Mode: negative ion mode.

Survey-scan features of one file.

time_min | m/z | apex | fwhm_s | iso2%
12.68 | 197.811 | 2.4e1 | 4 | -
12.68 | 174.869 | 1.2e1 | 5 | -
12.68 | 200.852 | 1.2e1 | 5 | -
12.68 | 135.896 | 7.1e0 | 6 | -
12.68 | 127.871 | 2.0e1 | 8 | -
12.68 | 815.492 | 1.5e1 | 3 | -
12.69 | 143.868 | 6.9e0 | 7 | -
12.70 | 112.982 | 8.1e0 | 3 | -
12.71 | 162.839 | 2.8e1 | 18 | -
12.71 | 141.864 | 1.0e1 | 7 | -
12.71 | 406.267 | 8.3e0 | 3 | -
12.72 | 134.892 | 3.2e1 | 4 | -
12.72 | 309.167 | 1.7e1 | 4 | -
12.73 | 199.805 | 1.4e1 | 8 | -
12.73 | 816.486 | 4.1e0 | 7 | -
12.74 | 176.835 | 6.7e0 | 6 | -
12.74 | 169.884 | 4.1e0 | 3 | -
12.74 | 118.927 | 1.1e1 | 7 | -
12.74 | 101.930 | 9.6e0 | 7 | -
12.74 | 429.793 | 5.1e0 | 5 | -
12.75 | 172.832 | 2.9e1 | 13 | -
12.75 | 151.877 | 5.1e0 | 7 | -
12.77 | 197.803 | 2.7e1 | 3 | -
12.77 | 160.841 | 2.1e1 | 11 | -
12.77 | 125.928 | 1.2e1 | 6 | -
12.78 | 137.007 | 2.8e1 | 12 | -
12.79 | 311.169 | 3.8e1 | 4 | -
12.79 | 170.832 | 3.5e1 | 7 | -
12.79 | 405.264 | 2.4e1 | 18 | -
12.79 | 816.465 | 6.1e0 | 3 | -
12.79 | 195.811 | 1.9e1 | 4 | -
12.79 | 114.936 | 1.5e1 | 7 | -
12.79 | 162.835 | 1.4e1 | 6 | -
12.79 | 206.971 | 1.2e1 | 4 | -
12.79 | 339.196 | 4.1e0 | 4 | -
12.80 | 102.944 | 1.4e1 | 6 | -
12.83 | 164.836 | 6.1e0 | 3 | -
12.85 | 199.848 | 1.7e1 | 3 | -
12.85 | 199.805 | 1.2e1 | 3 | -
12.85 | 122.899 | 6.1e0 | 3 | -
12.85 | 172.826 | 2.6e1 | 12 | -
12.85 | 265.147 | 1.1e1 | 5 | -
12.85 | 279.151 | 4.1e0 | 4 | -
12.86 | 309.170 | 2.3e1 | 4 | -
12.86 | 128.928 | 6.1e0 | 5 | -
12.87 | 815.489 | 1.4e1 | 6 | -
12.87 | 141.868 | 5.1e0 | 5 | -
12.88 | 159.866 | 1.1e1 | 5 | -
12.88 | 112.983 | 9.3e0 | 8 | -
12.88 | 118.989 | 7.1e0 | 5 | -
12.88 | 183.857 | 6.1e0 | 6 | -
12.88 | 179.836 | 5.1e0 | 4 | -
12.89 | 168.835 | 2.1e1 | 10 | -
12.89 | 741.450 | 1.6e1 | 8 | -
12.90 | 101.942 | 6.7e0 | 5 | -
12.90 | 120.900 | 4.1e0 | 4 | -
12.90 | 216.851 | 9.1e0 | 3 | -
12.90 | 101.924 | 8.1e0 | 8 | -
12.91 | 137.007 | 2.7e1 | 8 | -
12.91 | 125.872 | 1.5e1 | 3 | -
12.92 | 486.277 | 2.3e1 | 8 | -
12.92 | 162.837 | 1.9e1 | 3 | -
12.92 | 637.136 | 1.0e1 | 5 | -
12.92 | 178.863 | 7.1e0 | 3 | -
12.93 | 136.891 | 1.8e1 | 8 | -
12.93 | 112.979 | 8.1e0 | 6 | -
12.94 | 135.894 | 6.1e0 | 4 | -
12.95 | 117.926 | 2.9e1 | 33 | -
12.95 | 199.801 | 1.1e1 | 13 | -
12.95 | 177.840 | 5.1e0 | 7 | -
12.96 | 137.006 | 2.8e1 | 15 | -
12.96 | 159.868 | 8.1e0 | 6 | -
12.96 | 406.277 | 7.1e0 | 4 | -
12.96 | 182.854 | 5.1e0 | 4 | -
12.97 | 199.849 | 1.7e1 | 3 | -
12.97 | 118.929 | 1.2e1 | 5 | -
12.99 | 114.934 | 1.6e1 | 7 | -
12.99 | 144.919 | 1.0e1 | 4 | -
12.99 | 197.850 | 8.9e0 | 6 | -
13.00 | 168.836 | 2.9e1 | 4 | -
13.00 | 160.838 | 1.4e1 | 5 | -
13.01 | 135.890 | 4.1e0 | 5 | -
13.02 | 217.860 | 7.1e0 | 6 | -
13.04 | 134.886 | 2.6e1 | 4 | -
13.04 | 125.922 | 1.4e1 | 5 | -
13.04 | 159.868 | 8.1e0 | 6 | -
13.04 | 155.866 | 5.1e0 | 3 | -
13.04 | 186.876 | 4.1e0 | 4 | -
13.04 | 243.793 | 3.0e0 | 5 | -
13.05 | 112.986 | 1.2e1 | 2 | -
13.05 | 816.499 | 1.0e1 | 6 | -
13.05 | 300.875 | 7.1e0 | 4 | -
13.06 | 299.252 | 1.1e1 | 5 | -
13.07 | 297.735 | 3.0e0 | 4 | -
13.07 | 170.828 | 3.9e1 | 10 | -
13.07 | 421.209 | 5.1e0 | 4 | -
13.08 | 197.803 | 2.4e1 | 4 | -
13.08 | 102.944 | 1.4e1 | 8 | -
13.08 | 118.898 | 8.0e0 | 6 | -
13.09 | 195.812 | 1.6e1 | 6 | -
13.09 | 325.177 | 1.4e1 | 4 | -
13.09 | 153.872 | 5.1e0 | 6 | -
13.09 | 168.986 | 4.1e0 | 3 | -
13.10 | 180.862 | 1.1e1 | 4 | -
13.10 | 144.925 | 1.1e1 | 7 | -
13.11 | 309.164 | 1.5e1 | 5 | -
13.12 | 172.830 | 2.4e1 | 2 | -
13.13 | 195.807 | 1.4e1 | 5 | -
13.13 | 190.925 | 4.1e0 | 4 | -
13.14 | 113.923 | 8.1e0 | 7 | -
13.15 | 741.459 | 1.6e1 | 5 | -
13.15 | 103.919 | 5.6e0 | 11 | -
13.16 | 265.149 | 8.1e0 | 4 | -
13.16 | 272.783 | 6.1e0 | 5 | -
13.16 | 169.880 | 5.5e0 | 4 | -
13.16 | 146.934 | 4.2e0 | 5 | -
13.17 | 168.835 | 2.7e1 | 3 | -
13.17 | 197.805 | 1.5e1 | 4 | -
13.17 | 325.181 | 1.5e1 | 6 | -
13.17 | 206.968 | 7.8e0 | 5 | -
13.17 | 135.903 | 5.1e0 | 4 | -
13.18 | 707.432 | 8.1e0 | 3 | -
13.18 | 128.924 | 6.1e0 | 3 | -
13.18 | 160.841 | 2.0e1 | 3 | -
13.18 | 309.174 | 1.6e1 | 4 | -
13.18 | 114.934 | 1.4e1 | 3 | -
13.18 | 293.169 | 9.1e0 | 5 | -
13.18 | 666.042 | 4.1e0 | 3 | -
13.19 | 117.924 | 3.4e1 | 25 | -
13.20 | 125.903 | 5.1e0 | 5 | -
13.20 | 118.993 | 5.1e0 | 6 | -
13.20 | 1024.374 | 3.0e0 | 4 | -
13.21 | 486.282 | 2.2e1 | 3 | -
13.21 | 125.925 | 1.9e1 | 12 | -
13.21 | 101.933 | 1.1e1 | 4 | -
13.22 | 125.872 | 1.6e1 | 9 | -
13.22 | 162.839 | 1.5e1 | 8 | -
13.22 | 123.900 | 7.1e0 | 5 | -
13.23 | 815.477 | 1.8e1 | 12 | -
13.23 | 709.444 | 3.0e0 | 5 | -
13.24 | 161.865 | 1.4e1 | 6 | -
13.25 | 102.943 | 2.1e1 | 3 | -
13.25 | 707.455 | 1.0e1 | 5 | -
13.26 | 144.923 | 1.2e1 | 6 | -
13.27 | 200.859 | 9.1e0 | 4 | -
13.27 | 270.860 | 5.1e0 | 7 | -
13.28 | 127.908 | 5.7e0 | 6 | -
13.28 | 114.932 | 1.5e1 | 16 | -
13.28 | 169.874 | 4.1e0 | 3 | -
13.30 | 160.842 | 1.5e1 | 7 | -
13.30 | 159.873 | 1.0e1 | 5 | -
13.30 | 162.979 | 8.9e0 | 13 | -
13.31 | 197.857 | 9.7e0 | 6 | -
13.32 | 162.837 | 1.2e1 | 8 | -
13.32 | 637.127 | 8.3e0 | 10 | -
13.32 | 178.974 | 6.1e0 | 5 | -
13.34 | 339.187 | 9.3e0 | 4 | -
13.34 | 135.898 | 9.1e0 | 4 | -
13.34 | 201.849 | 1.1e1 | 6 | -
13.35 | 405.264 | 2.4e1 | 5 | -
13.35 | 195.808 | 1.7e1 | 8 | -
13.36 | 815.478 | 1.9e1 | 7 | -
13.36 | 206.974 | 8.1e0 | 6 | -
13.37 | 172.829 | 3.1e1 | 14 | -
13.37 | 168.992 | 4.1e0 | 3 | -
13.38 | 197.805 | 1.7e1 | 3 | -
13.38 | 101.926 | 1.2e1 | 10 | -
13.38 | 174.865 | 1.0e1 | 6 | -
13.38 | 123.907 | 9.1e0 | 2 | -
13.38 | 163.870 | 6.1e0 | 4 | -
13.39 | 713.183 | 1.1e1 | 6 | -
13.39 | 708.434 | 5.1e0 | 3 | -
13.39 | 818.469 | 4.1e0 | 4 | -
13.39 | 199.843 | 1.7e1 | 6 | -
13.40 | 137.006 | 2.6e1 | 3 | -
13.40 | 160.837 | 9.1e0 | 3 | -
13.41 | 405.260 | 2.8e1 | 5 | -
13.41 | 125.871 | 1.3e1 | 5 | -
13.42 | 742.435 | 9.5e0 | 7 | -
13.43 | 311.160 | 2.1e1 | 3 | -
13.43 | 112.987 | 1.1e1 | 4 | -
13.43 | 113.924 | 8.1e0 | 4 | -
13.44 | 683.461 | 7.7e0 | 9 | -
13.44 | 162.981 | 5.1e0 | 5 | -
13.45 | 128.928 | 7.1e0 | 5 | -
13.45 | 206.963 | 6.1e0 | 4 | -
13.46 | 216.849 | 1.2e1 | 6 | -
13.46 | 118.905 | 1.1e1 | 4 | -
13.48 | 172.831 | 2.6e1 | 4 | -
13.48 | 102.942 | 1.5e1 | 7 | -
13.49 | 102.930 | 8.1e0 | 5 | -
13.50 | 170.832 | 3.7e1 | 41 | -
13.50 | 174.825 | 1.8e1 | 6 | -
13.50 | 137.005 | 2.8e1 | 9 | -
13.50 | 125.926 | 2.3e1 | 5 | -
13.50 | 125.876 | 1.1e1 | 4 | -
13.50 | 123.902 | 8.6e0 | 3 | -
13.50 | 217.883 | 5.1e0 | 4 | -
13.51 | 741.459 | 2.4e1 | 29 | -
13.51 | 265.138 | 6.1e0 | 5 | -
